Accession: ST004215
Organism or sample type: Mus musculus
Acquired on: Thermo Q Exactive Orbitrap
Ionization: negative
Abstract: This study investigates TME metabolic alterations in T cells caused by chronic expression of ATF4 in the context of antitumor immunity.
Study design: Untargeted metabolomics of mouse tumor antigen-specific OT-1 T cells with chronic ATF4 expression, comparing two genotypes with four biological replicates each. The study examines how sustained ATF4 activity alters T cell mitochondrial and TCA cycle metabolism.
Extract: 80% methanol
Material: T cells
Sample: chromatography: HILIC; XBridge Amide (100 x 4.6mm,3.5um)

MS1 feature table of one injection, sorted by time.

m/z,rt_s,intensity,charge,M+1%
130.243,1193,1.7e5,-,-
88.937,1193,1.6e5,-,-
152.002,1193,4.8e4,-,-
142.041,1193,3.3e4,-,-
61.020,1193,2.6e4,-,-
130.070,1194,8.8e4,-,-
160.911,1194,5.6e4,-,-
134.943,1194,4.6e4,-,-
157.098,1194,4.5e4,-,-
187.134,1194,3.3e4,-,-
118.900,1194,3.2e4,-,-
157.006,1194,2.7e4,-,-
131.076,1196,7.7e4,-,-
142.975,1196,6.5e4,-,-
158.912,1196,6.4e4,-,-
91.055,1196,5.8e4,-,-
78.035,1196,4.7e4,-,-
85.066,1196,3.6e4,-,-
131.054,1196,3.1e4,-,-
119.020,1196,3.0e4,-,-
89.015,1198,1.5e5,-,-
89.034,1198,1.4e5,-,-
127.040,1198,8.0e4,-,-
133.076,1198,6.6e4,-,-
129.051,1199,9.7e4,-,-
116.077,1199,6.2e4,-,-
131.031,1199,3.6e4,-,-
89.002,1201,2.5e5,-,-
89.019,1201,1.1e5,-,-
119.000,1201,4.7e4,-,-
187.042,1201,4.6e4,-,-
90.031,1201,4.6e4,-,-
131.060,1203,8.5e4,-,-
89.047,1205,2.3e5,-,-
119.031,1205,9.5e4,-,-
678.165,1205,3.0e4,-,-
100.040,1205,2.7e4,-,-
240.135,1206,2.8e4,-,-
173.009,1208,4.1e5,1,6
129.019,1208,2.2e5,-,-
